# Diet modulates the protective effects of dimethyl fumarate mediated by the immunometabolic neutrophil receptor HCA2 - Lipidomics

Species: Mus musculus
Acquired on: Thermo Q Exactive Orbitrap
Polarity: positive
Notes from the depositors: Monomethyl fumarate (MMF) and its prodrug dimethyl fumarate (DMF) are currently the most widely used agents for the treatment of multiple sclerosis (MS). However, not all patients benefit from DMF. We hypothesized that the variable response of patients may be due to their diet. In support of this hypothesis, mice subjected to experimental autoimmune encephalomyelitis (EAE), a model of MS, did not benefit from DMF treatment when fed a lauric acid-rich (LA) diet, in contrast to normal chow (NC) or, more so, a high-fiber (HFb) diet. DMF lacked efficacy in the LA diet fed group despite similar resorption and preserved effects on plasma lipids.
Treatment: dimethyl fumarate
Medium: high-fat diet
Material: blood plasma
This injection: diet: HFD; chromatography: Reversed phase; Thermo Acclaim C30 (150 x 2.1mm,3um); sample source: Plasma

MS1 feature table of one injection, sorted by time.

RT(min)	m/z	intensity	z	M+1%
2.00	439.274	3.4e6	1	29
2.00	396.308	5.0e5	1	23
2.04	478.318	5.5e5	1	38
2.07	440.334	2.1e5	-	-
2.07	870.540	1.8e5	-	-
2.09	536.331	5.7e5	1	28
2.12	305.245	4.7e5	-	-
2.14	514.288	5.8e5	1	32
2.14	588.303	3.2e5	1	44
2.14	454.171	2.8e5	-	-
2.14	320.254	2.4e5	-	-
2.14	525.294	2.3e5	-	-
2.14	756.952	2.1e5	-	-
2.14	879.569	2.0e5	-	-
2.16	455.270	7.3e6	1	29
2.16	422.324	3.5e5	-	-
2.16	564.303	2.4e5	-	-
2.16	937.334	2.2e5	-	-
2.16	650.421	2.1e5	-	-
2.19	394.329	1.9e6	1	26
2.19	372.308	1.7e6	-	-
2.19	393.306	2.3e5	-	-
2.19	857.556	2.1e5	-	-
2.19	744.716	1.8e5	-	-
2.19	339.248	1.8e5	-	-
2.19	869.283	1.7e5	-	-
2.23	888.548	2.4e5	-	-
2.23	901.580	2.3e5	-	-
2.23	825.763	2.3e5	-	-
2.23	970.104	2.0e5	-	-
2.23	839.519	1.8e5	-	-
2.23	865.533	1.7e5	-	-
2.25	492.306	2.2e6	1	23
2.25	556.277	2.1e6	1	39
2.25	739.493	1.7e6	1	44
2.25	700.691	4.5e5	-	-
2.25	857.052	4.3e5	-	-
2.25	919.571	4.2e5	-	-
2.25	383.202	3.8e5	-	-
2.25	880.541	3.5e5	-	-
2.25	301.139	3.2e5	-	-
2.25	816.511	3.0e5	-	-
2.25	812.523	2.8e5	-	-
2.25	1039.637	2.8e5	-	-
2.25	734.971	2.2e5	1	56
2.25	778.490	2.0e5	-	-
2.25	990.604	2.0e5	-	-
2.25	817.180	2.0e5	-	-
2.25	979.601	1.9e5	-	-
2.29	540.303	8.3e6	1	31
2.29	490.288	5.5e6	1	26
2.29	481.230	2.6e6	1	31
2.29	500.311	1.6e6	1	30
2.29	431.214	1.3e6	-	-
2.29	450.295	1.2e6	-	-
2.29	506.262	1.2e6	-	-
2.29	892.302	4.1e5	-	-
2.29	946.582	4.0e5	-	-
2.29	722.452	3.4e5	-	-
2.29	968.592	3.1e5	-	-
2.29	843.522	3.0e5	-	-
2.29	846.196	2.8e5	-	-
2.29	826.012	2.8e5	-	-
2.29	886.306	2.2e5	-	-
2.34	398.324	2.0e6	-	-
2.34	603.290	1.3e6	-	-
2.34	621.300	8.9e5	-	-
2.34	643.282	7.2e5	-	-
2.39	516.303	8.8e6	1	21
2.39	606.292	3.7e6	-	-
2.39	531.245	2.6e6	-	-
2.39	457.230	2.2e6	-	-
2.39	532.277	1.6e6	-	-
2.39	925.071	1.2e6	-	-
2.39	796.501	1.1e6	-	-
2.39	959.100	1.0e6	-	-
2.39	859.284	7.7e5	-	-
2.44	1133.649	7.6e6	1	70
2.44	1059.634	6.8e6	1	50
2.44	1035.635	5.0e6	1	70
2.44	550.326	4.4e6	-	-
2.44	476.311	3.5e6	-	-
2.44	880.793	1.9e6	-	-
2.44	755.976	1.1e6	-	-
2.44	854.533	1.0e6	-	-
2.44	722.956	1.0e6	-	-
2.48	512.332	9.0e6	-	-
2.48	582.293	5.0e6	-	-
2.48	424.340	3.4e6	-	-
2.48	870.796	1.4e6	-	-
2.48	689.937	1.2e6	-	-
2.53	1628.980	6.0e6	1	97
2.53	507.246	6.0e6	1	39
2.53	1101.621	3.7e6	1	61
2.53	526.291	2.4e6	-	-
2.58	544.381	7.0e6	-	-
2.58	1086.151	3.5e6	-	-
2.58	854.867	2.0e6	-	-
2.63	869.542	2.7e6	-	-
2.63	898.559	2.1e6	3	97
2.63	913.569	1.9e6	-	-
2.63	928.244	1.8e6	-	-
2.63	902.556	1.4e6	-	-
2.66	1580.978	8.8e6	1	122
2.66	502.290	8.2e6	1	30
2.66	1604.978	7.4e6	1	99
2.66	1021.621	3.0e6	-	-
2.66	1073.647	2.4e6	-	-
2.71	478.290	7.4e6	1	20
2.71	1001.654	6.1e6	-	-
2.71	1077.623	4.5e6	1	100
2.71	903.815	2.5e6	-	-
2.71	833.523	2.0e6	-	-
2.71	560.296	2.0e6	-	-
2.75	558.292	6.6e6	-	-
2.75	881.548	1.7e6	-	-
2.75	822.266	1.5e6	-	-
2.79	833.271	2.2e6	-	-
2.79	1113.675	1.9e6	-	-
2.79	825.515	1.9e6	-	-
2.79	1051.983	1.2e6	-	-
2.83	508.336	8.7e6	1	31
2.83	778.239	5.0e6	2	59
2.83	789.246	3.5e6	2	66
2.83	712.452	3.5e6	-	-
2.83	744.969	2.8e6	-	-
2.83	723.709	2.5e6	-	-
2.83	755.975	2.4e6	2	143
2.83	644.417	2.4e6	-	-
2.83	777.988	2.4e6	2	112
2.83	1016.966	2.4e6	-	-
2.83	800.253	2.2e6	2	95
2.83	679.432	2.1e6	-	-
2.83	788.995	2.0e6	2	108
2.83	800.002	1.6e6	2	151
2.83	949.594	1.3e6	-	-
2.83	1031.307	1.3e6	3	178
2.83	732.802	1.2e6	-	-
2.88	400.339	7.4e6	-	-
2.88	767.233	3.8e6	-	-
2.88	930.258	3.4e6	-	-
2.88	700.943	3.1e6	2	75
2.88	701.195	3.0e6	-	-
2.88	811.259	3.0e6	-	-
2.88	766.982	2.9e6	1	70
2.88	812.520	2.7e6	-	-
2.88	673.768	2.7e6	3	89
2.88	722.956	2.4e6	-	-
2.88	1137.677	2.1e6	1	78
2.88	980.123	2.0e6	-	-
2.88	822.517	1.9e6	-	-
2.88	1001.957	1.7e6	3	204
2.88	905.568	1.7e6	-	-
2.88	717.794	1.5e6	3	95
2.88	919.908	1.4e6	-	-
2.88	1075.666	1.4e6	-	-
2.88	844.527	1.2e6	-	-
2.88	811.008	1.2e6	-	-
2.88	791.161	1.2e6	-	-
2.88	905.903	9.3e5	-	-
2.92	1139.695	5.8e6	1	68
2.92	734.214	4.6e6	2	57
2.92	712.201	4.3e6	2	47
2.92	987.282	2.2e6	3	165
2.92	745.722	2.2e6	-	-
2.92	988.622	2.1e6	-	-
2.92	1050.653	2.1e6	-	-
2.92	608.307	1.9e6	-	-
2.92	703.118	1.8e6	3	86
2.92	645.087	1.8e6	-	-
2.92	949.257	1.6e6	-	-
2.92	1114.683	1.3e6	-	-
2.92	553.343	1.2e6	-	-
2.92	1037.309	1.1e6	-	-
2.97	913.905	9.8e6	3	123
2.97	928.580	7.2e6	3	160
2.97	943.256	6.6e6	3	142
2.97	856.207	6.1e6	-	-
2.97	957.931	5.1e6	3	150
2.97	723.207	5.0e6	-	-
2.97	745.220	5.0e6	-	-
2.97	767.486	5.0e6	1	44
2.97	534.292	4.8e6	-	-
2.97	756.226	4.7e6	2	63
2.97	734.465	4.6e6	2	62
2.97	913.584	4.6e6	2	90
2.97	891.572	4.2e6	2	96
2.97	711.949	4.0e6	1	43
2.97	723.459	3.7e6	2	66
2.97	528.305	3.2e6	-	-
2.97	745.471	3.2e6	-	-
2.97	644.751	3.1e6	-	-
2.97	629.742	3.1e6	3	112
2.97	841.869	3.1e6	3	84
2.97	679.181	2.9e6	-	-
2.97	690.439	2.9e6	-	-
2.97	935.596	2.5e6	2	124
2.97	659.093	2.5e6	3	103
2.97	957.608	2.1e6	-	-
2.97	688.443	2.1e6	3	101
